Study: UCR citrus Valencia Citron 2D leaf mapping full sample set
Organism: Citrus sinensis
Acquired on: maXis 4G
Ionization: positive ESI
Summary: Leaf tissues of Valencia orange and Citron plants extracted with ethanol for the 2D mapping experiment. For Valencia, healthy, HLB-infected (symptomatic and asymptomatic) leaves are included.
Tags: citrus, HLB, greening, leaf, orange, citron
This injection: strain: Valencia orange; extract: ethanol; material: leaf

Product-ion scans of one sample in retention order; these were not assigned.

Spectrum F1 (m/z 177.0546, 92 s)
117.0304 ... 13
128.9309 ... 12
128.9530 ... 9
132.0053 ... 9
145.0264 ... 30
149.0398 ... 4
153.0192 ... 14
177.0558 ... 100

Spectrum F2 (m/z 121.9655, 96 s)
79.9632 ... 8
118.0259 ... 10
121.9653 ... 100

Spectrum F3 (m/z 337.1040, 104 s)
89.0583 ... 9
169.0423 ... 12
177.0525 ... 14
250.9892 ... 6
266.8941 ... 9
289.1108 ... 9
294.9238 ... 11
302.9146 ... 8
302.9956 ... 6
313.0632 ... 6
314.9603 ... 7
321.2298 ... 6
335.1203 ... 12
337.1060 ... 100

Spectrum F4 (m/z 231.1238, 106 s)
123.0754 ... 4
151.0400 ... 3
154.0202 ... 5
161.0126 ... 4
176.9991 ... 3
177.0542 ... 13
180.1217 ... 4
190.9696 ... 5
203.0892 ... 14
204.0847 ... 3
216.1241 ... 5
224.0406 ... 3
225.8716 ... 4
231.1265 ... 100

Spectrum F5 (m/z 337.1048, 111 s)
187.0271 ... 5
189.9808 ... 5
194.9769 ... 7
221.0156 ... 5
232.8918 ... 4
237.0433 ... 5
238.0167 ... 7
239.0067 ... 3
252.9589 ... 5
268.8891 ... 5
275.9686 ... 5
327.9653 ... 5
335.1803 ... 5
337.1055 ... 100

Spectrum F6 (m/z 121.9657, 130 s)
93.0726 ... 2
103.9564 ... 5
118.9448 ... 4
121.9650 ... 100

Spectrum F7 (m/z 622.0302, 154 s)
206.9703 ... 5
257.0085 ... 3
293.2196 ... 3
390.7005 ... 4
393.9658 ... 3
395.0546 ... 3
475.9834 ... 4
500.9216 ... 4
539.9990 ... 16
557.4079 ... 3
581.0985 ... 4
614.8295 ... 4
619.7669 ... 5
622.0286 ... 100

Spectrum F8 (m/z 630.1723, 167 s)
85.0267 ... 21
129.0557 ... 19
153.0185 ... 21
177.0544 ... 18
303.0869 ... 100
304.0895 ... 34
331.1027 ... 13
359.0439 ... 17
377.0546 ... 20
465.1420 ... 38
476.1152 ... 89
483.1126 ... 19
521.0948 ... 14
630.1707 ... 83

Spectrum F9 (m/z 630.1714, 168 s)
85.0300 ... 27
147.0665 ... 23
153.0184 ... 33
286.0482 ... 41
301.0703 ... 50
303.0889 ... 100
323.0541 ... 18
375.0385 ... 18
377.0515 ... 27
449.1515 ... 42
463.1254 ... 43
476.1168 ... 49
487.1149 ... 18
611.1877 ... 40

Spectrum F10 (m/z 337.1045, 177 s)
87.0449 ... 10
140.0415 ... 9
150.1189 ... 11
181.0419 ... 8
187.0508 ... 11
213.8832 ... 8
228.0112 ... 8
252.9956 ... 10
256.8573 ... 11
262.0541 ... 11
267.0409 ... 13
291.0985 ... 8
313.1389 ... 10
337.1073 ... 100

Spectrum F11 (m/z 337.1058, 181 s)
123.0821 ... 9
174.0124 ... 7
217.9495 ... 8
236.8826 ... 10
250.8833 ... 6
283.0449 ... 7
285.8804 ... 6
294.0885 ... 8
297.0598 ... 7
311.9116 ... 7
313.0062 ... 7
335.0540 ... 6
335.1544 ... 10
337.1056 ... 100

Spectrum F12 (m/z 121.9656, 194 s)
96.9937 ... 4
113.9555 ... 5
121.9648 ... 100

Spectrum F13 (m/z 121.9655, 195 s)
106.5143 ... 5
109.5269 ... 4
118.5182 ... 5
118.5348 ... 5
121.9658 ... 100

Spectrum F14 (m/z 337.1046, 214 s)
115.0531 ... 12
162.9852 ... 11
178.9151 ... 7
202.0160 ... 7
210.0087 ... 8
243.0347 ... 6
247.0808 ... 6
274.8629 ... 8
278.0125 ... 8
294.7413 ... 11
305.8549 ... 12
313.1976 ... 12
331.2280 ... 12
337.1051 ... 100

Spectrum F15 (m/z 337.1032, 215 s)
83.0210 ... 5
127.0803 ... 10
177.0300 ... 10
183.0911 ... 5
211.8640 ... 5
246.8951 ... 6
252.0851 ... 8
256.9026 ... 7
261.9725 ... 12
280.0840 ... 6
283.0138 ... 7
306.0514 ... 7
313.0852 ... 6
337.1040 ... 100

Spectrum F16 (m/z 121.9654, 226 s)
97.9883 ... 3
105.0703 ... 7
121.9650 ... 100

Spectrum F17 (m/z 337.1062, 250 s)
140.9874 ... 8
198.8545 ... 7
212.8615 ... 10
217.0807 ... 10
235.0921 ... 9
245.0037 ... 9
276.1104 ... 14
296.9299 ... 12
337.1052 ... 100

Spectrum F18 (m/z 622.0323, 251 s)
188.9145 ... 8
225.9297 ... 9
234.9375 ... 8
245.9289 ... 9
255.8886 ... 7
263.0999 ... 7
270.8904 ... 10
329.9581 ... 7
331.9456 ... 10
349.9657 ... 10
499.5754 ... 10
540.0178 ... 13
541.6173 ... 9
622.0327 ... 100

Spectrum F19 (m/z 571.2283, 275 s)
117.0660 ... 8
127.0362 ... 6
147.0503 ... 8
159.1166 ... 27
160.1199 ... 6
249.1333 ... 5
268.9618 ... 6
305.1605 ... 9
318.8970 ... 8
323.1766 ... 34
324.1765 ... 8
462.0192 ... 6
479.0825 ... 6
571.2269 ... 100

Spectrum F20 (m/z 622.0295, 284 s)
186.9597 ... 6
246.9229 ... 5
288.9259 ... 8
290.9278 ... 10
315.9789 ... 5
351.9665 ... 9
371.9859 ... 5
390.9379 ... 6
413.9729 ... 5
426.1435 ... 6
477.9843 ... 6
540.0016 ... 6
558.0237 ... 5
622.0285 ... 100

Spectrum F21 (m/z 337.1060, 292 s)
149.0668 ... 18
152.9227 ... 9
166.9495 ... 20
171.0357 ... 17
233.1120 ... 12
239.0290 ... 11
242.0110 ... 19
292.8720 ... 8
304.8513 ... 9
337.1038 ... 100

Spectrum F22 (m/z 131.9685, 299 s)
80.9302 ... 11
97.9905 ... 10
109.9373 ... 9
113.9632 ... 9
121.9312 ... 7
121.9648 ... 100
123.9562 ... 5
123.9921 ... 7
130.0467 ... 6

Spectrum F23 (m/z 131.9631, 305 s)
103.9469 ... 7
107.9466 ... 4
113.0218 ... 8
113.9643 ... 8
114.9384 ... 8
117.9580 ... 10
121.8696 ... 11
121.9654 ... 100
131.9639 ... 19

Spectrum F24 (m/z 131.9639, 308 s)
88.0158 ... 9
100.9369 ... 6
103.9571 ... 6
106.9398 ... 3
108.0420 ... 10
108.9193 ... 8
119.0565 ... 8
121.9653 ... 100
131.9611 ... 11

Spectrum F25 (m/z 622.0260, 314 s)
97.9925 ... 8
116.9827 ... 8
196.9642 ... 8
245.9404 ... 8
373.8708 ... 8
390.9984 ... 10
411.9776 ... 11
413.9792 ... 11
476.4706 ... 11
477.9866 ... 17
499.5205 ... 11
535.0204 ... 9
540.0013 ... 18
622.0251 ... 100

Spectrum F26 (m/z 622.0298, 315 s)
177.1148 ... 6
229.9063 ... 7
264.9275 ... 6
285.9553 ... 9
320.0328 ... 6
386.4777 ... 7
401.0624 ... 8
427.1473 ... 10
455.9738 ... 6
472.1451 ... 7
477.9960 ... 7
525.8796 ... 6
558.0112 ... 8
622.0305 ... 100

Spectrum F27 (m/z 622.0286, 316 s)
169.9877 ... 12
229.9006 ... 13
233.0112 ... 18
243.9439 ... 12
311.9507 ... 14
331.0014 ... 14
332.9366 ... 18
349.9661 ... 13
393.9761 ... 16
394.9224 ... 14
409.7558 ... 15
540.0227 ... 33
601.5389 ... 20
622.0326 ... 100

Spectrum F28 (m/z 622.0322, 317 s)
152.9946 ... 6
186.9689 ... 6
267.9435 ... 8
323.7337 ... 6
328.8684 ... 6
352.9598 ... 6
384.2372 ... 5
426.1465 ... 6
462.3855 ... 7
477.9638 ... 5
540.0139 ... 11
547.8514 ... 6
558.0121 ... 12
622.0333 ... 100

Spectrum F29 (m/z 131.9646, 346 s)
103.9464 ... 6
121.9648 ... 100
123.9663 ... 5
131.9665 ... 15

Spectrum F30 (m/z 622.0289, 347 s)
163.9430 ... 8
203.0834 ... 9
228.9087 ... 8
241.0279 ... 10
245.9637 ... 11
331.9542 ... 10
336.9517 ... 18
411.9309 ... 9
413.8516 ... 9
473.4661 ... 10
490.7914 ... 9
539.9958 ... 15
558.0049 ... 9
622.0307 ... 100

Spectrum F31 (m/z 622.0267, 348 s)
123.0872 ... 11
204.9704 ... 16
226.9761 ... 11
246.9106 ... 12
415.9759 ... 10
470.5140 ... 13
475.9969 ... 25
477.9811 ... 12
523.8079 ... 12
527.1301 ... 14
540.0024 ... 20
543.9078 ... 12
586.9376 ... 12
622.0300 ... 100

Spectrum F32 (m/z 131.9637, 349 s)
85.0444 ... 6
105.9461 ... 4
113.9492 ... 5
116.0040 ... 4
121.9654 ... 100
122.9691 ... 6
131.9625 ... 11

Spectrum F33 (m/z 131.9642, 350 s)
88.0214 ... 7
107.9426 ... 5
113.9620 ... 12
121.9667 ... 100
123.9634 ... 4
131.9622 ... 15

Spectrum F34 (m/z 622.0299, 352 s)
165.9483 ... 8
181.0681 ... 9
227.9279 ... 7
254.9286 ... 10
256.8133 ... 8
269.9424 ... 11
318.9557 ... 9
322.8804 ... 9
323.1524 ... 12
349.9558 ... 8
371.9707 ... 8
415.0452 ... 8
540.0035 ... 31
622.0333 ... 100

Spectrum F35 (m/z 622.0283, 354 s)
148.9688 ... 9
225.8880 ... 6
227.9268 ... 17
247.9127 ... 6
269.9383 ... 11
273.0225 ... 7
275.9677 ... 9
401.7643 ... 6
405.2189 ... 7
441.0311 ... 7
477.9762 ... 7
523.0684 ... 8
540.9814 ... 7
622.0284 ... 100

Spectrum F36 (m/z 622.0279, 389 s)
245.9390 ... 14
256.9785 ... 10
267.8297 ... 12
287.9397 ... 17
293.1128 ... 18
318.9696 ... 17
355.0206 ... 11
386.9426 ... 14
444.8798 ... 11
476.9968 ... 14
540.0067 ... 17
550.1149 ... 15
567.2277 ... 11
622.0347 ... 100

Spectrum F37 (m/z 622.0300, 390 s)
115.0744 ... 6
246.9212 ... 5
287.9492 ... 8
300.9173 ... 5
307.1557 ... 5
321.9460 ... 5
331.9537 ... 4
352.9607 ... 5
440.6973 ... 6
485.7733 ... 5
493.9298 ... 20
504.8664 ... 6
558.0169 ... 7
622.0259 ... 100

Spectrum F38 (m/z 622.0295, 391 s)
127.1075 ... 9
227.9305 ... 13
229.9497 ... 10
248.9155 ... 9
268.8922 ... 8
289.9364 ... 10
303.1882 ... 7
372.9372 ... 8
433.9889 ... 11
476.9541 ... 8
478.0083 ... 7
531.3236 ... 8
559.9357 ... 7
622.0283 ... 100

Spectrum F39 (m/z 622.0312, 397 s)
112.0111 ... 7
192.9698 ... 9
204.9652 ... 8
226.9716 ... 9
243.9515 ... 8
269.9351 ... 13
278.9793 ... 9
343.3994 ... 8
475.9951 ... 11
487.1151 ... 9
506.9104 ... 8
540.0095 ... 13
598.4402 ... 8
622.0270 ... 100

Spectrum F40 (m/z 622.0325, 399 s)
163.0753 ... 9
245.9276 ... 14
249.0940 ... 10
269.9406 ... 9
274.9326 ... 8
364.9289 ... 9
475.9731 ... 11
511.9318 ... 10
535.9845 ... 9
540.0096 ... 32
556.9893 ... 8
562.0376 ... 8
570.8426 ... 8
622.0276 ... 100

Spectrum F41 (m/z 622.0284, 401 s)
165.9680 ... 7
248.9146 ... 7
287.9532 ... 7
331.9554 ... 13
333.9527 ... 7
345.4078 ... 8
347.9239 ... 7
414.9633 ... 8
417.9794 ... 7
424.3098 ... 7
478.0350 ... 9
504.0432 ... 7
514.3979 ... 7
622.0267 ... 100

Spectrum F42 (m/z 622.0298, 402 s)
180.9370 ... 10
202.1833 ... 8
204.9788 ... 9
265.9477 ... 8
288.9886 ... 11
364.7855 ... 8
384.9016 ... 8
397.0347 ... 8
404.7118 ... 8
446.0765 ... 8
455.9997 ... 9
498.9816 ... 8
507.3930 ... 8
622.0295 ... 100

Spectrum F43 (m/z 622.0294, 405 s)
232.8948 ... 10
232.9277 ... 10
247.9409 ... 20
274.9255 ... 11
287.0007 ... 11
289.0953 ... 12
299.9694 ... 13
312.9361 ... 13
351.9749 ... 10
398.9456 ... 14
474.4303 ... 10
475.7082 ... 13
514.7154 ... 11
622.0264 ... 100

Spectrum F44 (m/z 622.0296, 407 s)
267.9458 ... 8
273.1411 ... 7
311.9326 ... 8
369.3954 ... 10
435.3479 ... 9
452.0087 ... 8
475.9700 ... 9
485.7511 ... 8
510.3108 ... 8
540.0103 ... 12
558.0161 ... 14
559.0323 ... 7
562.9878 ... 16
622.0280 ... 100

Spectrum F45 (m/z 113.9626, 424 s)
80.9281 ... 15
90.9474 ... 24
91.0008 ... 59
91.9990 ... 22
92.9986 ... 19
100.9403 ... 12
101.0049 ... 21
103.0089 ... 76
104.0081 ... 23
112.0241 ... 24
113.9659 ... 100

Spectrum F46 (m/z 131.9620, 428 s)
80.9391 ... 3
89.9566 ... 3
90.9012 ... 4
102.9439 ... 5
106.0104 ... 6
107.9421 ... 7
113.9628 ... 5
119.9354 ... 3
121.9341 ... 3
121.9654 ... 100
123.9626 ... 9
131.9642 ... 16

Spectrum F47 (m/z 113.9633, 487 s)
81.9978 ... 54
82.9976 ... 34
90.9094 ... 44
90.9495 ... 31
91.0013 ... 100
91.9996 ... 32
99.9447 ... 43
100.9304 ... 16
102.0082 ... 56
103.0065 ... 29
113.9641 ... 66

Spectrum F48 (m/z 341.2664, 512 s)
84.9585 ... 15
137.0921 ... 9
167.9747 ... 9
193.0592 ... 8
197.8671 ... 5
208.9395 ... 7
258.9045 ... 5
261.1012 ... 3
275.8681 ... 6
282.0367 ... 8
316.8878 ... 6
326.2226 ... 8
339.2035 ... 6
341.2669 ... 100

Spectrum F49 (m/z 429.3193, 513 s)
138.9850 ... 6
200.0728 ... 6
200.8595 ... 5
210.9520 ... 5
236.9481 ... 9
243.9963 ... 5
255.0659 ... 5
260.9767 ... 12
335.4064 ... 6
340.0166 ... 5
356.9406 ... 5
389.9106 ... 5
423.2427 ... 6
429.3198 ... 100

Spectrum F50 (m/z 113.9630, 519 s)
86.0616 ... 12
89.9509 ... 12
90.9492 ... 31
91.0004 ... 100
91.9996 ... 40
95.0042 ... 21
99.9456 ... 12
100.0051 ... 45
100.9452 ... 12
102.0089 ... 15
103.0064 ... 17
104.0076 ... 28
113.9626 ... 62

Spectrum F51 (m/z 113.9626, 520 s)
81.0439 ... 13
82.9940 ... 14
89.9515 ... 12
90.9480 ... 53
91.0003 ... 100
100.0076 ... 17
100.9409 ... 12
103.0109 ... 33
104.0065 ... 21
111.0091 ... 20
113.9636 ... 54

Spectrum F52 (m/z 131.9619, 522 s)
90.9024 ... 8
90.9501 ... 3
103.9559 ... 3
107.9499 ... 5
119.9460 ... 4
121.9654 ... 100
123.9543 ... 11
131.9583 ... 13

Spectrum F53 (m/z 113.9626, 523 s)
80.9275 ... 15
81.9874 ... 24
91.0000 ... 72
91.9998 ... 18
100.0063 ... 100
100.9441 ... 13
103.0106 ... 43
104.0106 ... 19
113.9654 ... 71

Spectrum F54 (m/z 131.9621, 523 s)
82.9275 ... 4
103.9192 ... 2
103.9559 ... 2
107.9429 ... 2
121.9070 ... 2
121.9656 ... 100
123.9628 ... 8
125.9523 ... 2
131.9612 ... 15

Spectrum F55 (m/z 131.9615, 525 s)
80.9312 ... 1
97.9916 ... 2
98.9413 ... 2
99.9335 ... 3
103.9474 ... 2
110.9296 ... 2
116.9508 ... 2
121.9421 ... 2
121.9655 ... 100
122.0484 ... 3
123.9610 ... 8
131.9613 ... 18

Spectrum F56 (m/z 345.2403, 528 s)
207.8996 ... 6
207.9917 ... 10
256.9159 ... 11
263.8472 ... 4
300.7076 ... 5
345.2427 ... 100

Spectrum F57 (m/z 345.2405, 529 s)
144.9712 ... 9
159.9545 ... 8
167.0083 ... 12
174.8709 ... 11
232.0221 ... 17
252.0316 ... 13
254.8825 ... 13
280.8596 ... 10
282.9585 ... 13
300.8713 ... 25
320.0672 ... 15
324.9100 ... 10
341.2984 ... 9
345.2409 ... 100

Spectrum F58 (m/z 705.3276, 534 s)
130.9993 ... 4
447.2229 ... 9
475.2158 ... 17
476.2221 ... 8
477.2233 ... 6
521.2586 ... 6
535.2363 ... 15
536.2433 ... 13
548.2204 ... 5
549.2180 ... 5
549.2499 ... 5
576.2372 ... 8
608.2647 ... 100
609.2712 ... 36

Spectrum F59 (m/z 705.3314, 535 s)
204.0613 ... 7
255.2175 ... 6
447.2083 ... 15
475.2149 ... 16
475.2779 ... 7
535.2318 ... 20
537.2447 ... 15
555.7136 ... 7
561.4415 ... 7
608.2605 ... 100
609.2662 ... 43
634.3039 ... 7
678.9658 ... 8
705.3219 ... 9

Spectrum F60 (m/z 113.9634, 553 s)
81.9883 ... 16
83.9245 ... 11
91.0012 ... 100
91.9989 ... 43
93.0043 ... 26
100.0058 ... 34
100.9404 ... 28
102.0076 ... 14
103.0138 ... 61
108.9650 ... 11
113.9654 ... 90
